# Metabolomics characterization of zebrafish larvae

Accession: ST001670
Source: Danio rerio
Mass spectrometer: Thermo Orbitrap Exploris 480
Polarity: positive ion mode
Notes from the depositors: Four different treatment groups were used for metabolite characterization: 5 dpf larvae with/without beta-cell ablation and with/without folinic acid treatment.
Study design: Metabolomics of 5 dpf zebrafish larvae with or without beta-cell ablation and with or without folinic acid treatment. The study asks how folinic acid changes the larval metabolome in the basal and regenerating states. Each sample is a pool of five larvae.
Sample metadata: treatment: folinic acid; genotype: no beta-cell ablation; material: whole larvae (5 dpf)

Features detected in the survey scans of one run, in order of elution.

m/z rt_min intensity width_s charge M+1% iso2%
430.244 2.81 1.2e5 3 - - -
397.110 2.81 1.2e5 3 - - -
447.182 2.81 1.2e5 3 - - -
794.460 2.81 1.1e5 3 - - -
767.165 2.81 1.1e5 4 - - -
266.106 2.81 1.0e5 6 - - -
696.424 2.81 1.0e5 3 - - -
829.715 2.81 9.7e4 3 - - -
536.253 2.82 5.5e5 5 1 25 -
590.389 2.82 4.6e5 4 2 57 -
568.625 2.82 4.0e5 5 2 40 -
315.173 2.82 3.7e5 5 - - -
801.684 2.82 3.2e5 3 - - -
547.194 2.82 3.1e5 4 1 39 -
726.470 2.82 2.2e5 5 - - -
333.173 2.82 2.0e5 5 - - -
239.103 2.82 1.9e5 4 - - -
780.481 2.82 1.7e5 3 - - -
205.159 2.82 1.7e5 5 - - -
674.438 2.82 1.6e5 4 - - -
356.131 2.82 1.6e5 3 - - -
288.219 2.82 1.5e5 3 - - -
430.301 2.82 1.1e5 3 - - -
781.174 2.82 9.3e4 4 3 145 -
398.275 2.82 9.2e4 3 - - -
254.159 2.82 8.4e4 4 - - -
198.149 2.83 7.7e5 3 - - -
759.638 2.83 6.7e5 3 1 41 25
216.159 2.83 6.6e5 3 - - -
200.164 2.83 5.8e5 4 - - -
313.148 2.83 5.1e5 4 - - -
324.138 2.83 4.5e5 3 - - -
814.522 2.83 3.3e5 5 1 63 -
590.639 2.83 3.2e5 5 2 44 -
268.089 2.83 2.9e5 3 - - -
601.645 2.83 2.7e5 3 - - -
676.454 2.83 2.2e5 5 - - -
716.449 2.83 2.1e5 3 - - -
612.902 2.83 1.8e5 5 - - -
807.519 2.83 1.7e5 4 2 71 -
734.499 2.83 1.4e5 3 - - -
297.080 2.83 1.4e5 6 - - -
245.138 2.83 1.3e5 3 - - -
648.424 2.83 1.2e5 3 - - -
773.654 2.83 1.2e5 4 - - -
248.095 2.83 1.0e5 3 - - -
710.438 2.83 1.0e5 3 - - -
522.237 2.84 6.9e5 3 1 37 -
741.591 2.84 6.4e5 3 1 46 -
286.102 2.84 4.3e5 5 - - -
610.351 2.84 4.1e5 3 - - -
298.101 2.84 4.0e5 4 - - -
466.410 2.84 4.0e5 8 - - -
731.607 2.84 3.8e5 4 1 51 -
361.107 2.84 3.3e5 3 - - -
636.423 2.84 3.2e5 5 - - -
358.140 2.84 3.2e5 3 - - -
548.160 2.84 3.0e5 3 - - -
612.653 2.84 3.0e5 5 - - -
405.357 2.84 2.7e5 7 - - -
447.132 2.84 2.6e5 3 - - -
476.149 2.84 2.3e5 4 - - -
510.437 2.84 2.3e5 11 - - -
379.300 2.84 2.3e5 3 - - -
623.659 2.84 2.1e5 3 - - -
258.170 2.84 2.1e5 4 - - -
209.138 2.84 2.1e5 5 - - -
601.394 2.84 2.0e5 4 - - -
786.007 2.84 1.9e5 3 - - -
376.223 2.84 1.7e5 7 - - -
223.154 2.84 1.6e5 3 - - -
253.164 2.84 1.5e5 5 - - -
478.164 2.84 1.4e5 3 - - -
614.427 2.84 1.4e5 3 - - -
454.197 2.84 1.0e5 3 - - -
148.039 2.84 1.0e5 15 - - -
470.385 2.84 9.9e4 3 - - -
286.137 2.84 9.4e4 4 - - -
443.170 2.84 9.4e4 3 - - -
358.111 2.84 8.3e4 5 - - -
422.384 2.86 7.3e5 9 1 36 -
377.157 2.86 4.7e5 3 - - -
160.133 2.86 3.9e5 4 - - -
622.407 2.86 2.6e5 4 - - -
500.374 2.86 2.6e5 3 - - -
269.071 2.86 2.1e5 3 - - -
620.393 2.86 1.9e5 5 - - -
328.233 2.86 1.7e5 3 - - -
228.159 2.86 1.4e5 8 - - -
812.543 2.86 1.3e5 26 - - -
652.362 2.86 1.2e5 3 - - -
340.233 2.86 1.1e5 5 - - -
690.433 2.86 1.1e5 3 - - -
434.173 2.87 7.6e5 4 1 23 -
278.088 2.87 7.2e5 3 - - -
448.343 2.87 6.3e5 3 1 34 -
550.349 2.87 3.3e5 3 - - -
533.326 2.87 2.8e5 3 - - -
606.376 2.87 2.6e5 4 - - -
480.278 2.87 2.3e5 3 - - -
524.335 2.87 2.0e5 3 - - -
399.358 2.87 1.9e5 3 - - -
483.379 2.87 1.5e5 3 - - -
358.244 2.87 1.4e5 3 - - -
267.180 2.87 1.3e5 4 - - -
413.269 2.87 1.2e5 3 - - -
402.269 2.87 9.0e4 5 - - -
377.059 2.88 8.1e5 4 - - -
372.311 2.88 7.8e5 3 1 31 -
556.340 2.88 6.2e5 3 1 36 -
580.361 2.88 5.8e5 4 1 38 -
546.356 2.88 5.8e5 4 1 28 28
370.295 2.88 5.1e5 3 - - -
461.337 2.88 5.0e5 4 1 29 -
422.327 2.88 4.2e5 4 - - -
358.295 2.88 4.0e5 3 - - -
603.292 2.88 3.8e5 4 - - -
256.090 2.88 3.3e5 7 - - -
596.372 2.88 3.3e5 4 - - -
386.327 2.88 3.2e5 4 - - -
445.106 2.88 3.2e5 4 - - -
396.311 2.88 3.2e5 4 - - -
142.087 2.88 3.2e5 4 - - -
392.280 2.88 3.1e5 3 - - -
508.221 2.88 3.0e5 5 - - -
666.434 2.88 2.7e5 4 1 51 -
412.342 2.88 2.5e5 3 - - -
636.358 2.88 2.5e5 3 - - -
335.189 2.88 2.4e5 3 - - -
645.304 2.88 2.2e5 3 - - -
232.191 2.88 2.0e5 3 - - -
566.324 2.88 2.0e5 3 - - -
583.324 2.88 2.0e5 4 - - -
179.078 2.88 2.0e5 4 - - -
553.201 2.88 1.9e5 3 - - -
573.303 2.88 1.9e5 3 - - -
413.337 2.88 1.9e5 3 - - -
462.322 2.88 1.8e5 3 - - -
457.364 2.88 1.8e5 3 - - -
397.311 2.88 1.4e5 5 - - -
142.083 2.88 9.8e4 3 - - -
226.098 2.89 7.6e5 4 - - -
516.309 2.89 6.9e5 4 1 25 -
439.353 2.89 6.5e5 3 1 31 -
508.340 2.89 6.0e5 4 1 31 -
461.113 2.89 5.9e5 3 - - -
273.181 2.89 5.5e5 4 - - -
621.303 2.89 4.9e5 4 1 32 -
454.293 2.89 4.5e5 3 - - -
489.096 2.89 4.5e5 4 - - -
308.070 2.89 4.5e5 3 - - -
361.274 2.89 4.3e5 4 - - -
385.274 2.89 4.0e5 4 - - -
371.327 2.89 4.0e5 3 - - -
433.306 2.89 3.7e5 3 - - -
478.293 2.89 3.5e5 4 - - -
721.586 2.89 3.2e5 4 1 50 -
268.118 2.89 3.2e5 4 - - -
528.272 2.89 3.2e5 3 - - -
492.308 2.89 3.1e5 4 - - -
415.202 2.89 2.9e5 3 - - -
601.335 2.89 2.9e5 3 - - -
510.357 2.89 2.6e5 3 - - -
480.309 2.89 2.6e5 4 - - -
680.386 2.89 2.5e5 3 1 69 -
638.332 2.89 2.4e5 3 - - -
502.292 2.89 2.3e5 3 - - -
344.280 2.89 2.3e5 4 - - -
506.324 2.89 2.3e5 3 - - -
584.333 2.89 2.2e5 4 - - -
366.264 2.89 2.2e5 3 - - -
313.274 2.89 2.2e5 3 - - -
339.289 2.89 2.1e5 3 - - -
448.036 2.89 2.1e5 3 - - -
360.363 2.89 2.1e5 3 - - -
417.278 2.89 2.0e5 4 - - -
386.277 2.89 1.9e5 3 - - -
420.311 2.89 1.9e5 3 - - -
438.298 2.89 1.8e5 3 - - -
724.412 2.89 1.8e5 3 - - -
240.232 2.89 1.8e5 3 - - -
662.331 2.89 1.7e5 3 - - -
562.286 2.89 1.7e5 3 - - -
636.388 2.89 1.6e5 3 - - -
564.306 2.89 1.5e5 3 - - -
558.319 2.89 1.4e5 3 - - -
628.405 2.89 1.3e5 3 - - -
368.279 2.89 1.3e5 3 - - -
548.334 2.89 1.2e5 3 - - -
420.158 2.89 1.2e5 3 - - -
337.274 2.89 9.8e4 3 - - -
341.305 2.89 8.8e4 5 - - -
590.321 2.90 8.2e5 4 1 34 20
393.286 2.90 7.0e5 3 - - -
630.421 2.90 3.6e5 4 1 41 -
524.298 2.90 2.5e5 4 - - -
627.293 2.90 2.3e5 3 - - -
196.097 2.90 2.1e5 3 - - -
316.248 2.90 1.6e5 3 - - -
588.366 2.90 1.6e5 4 - - -
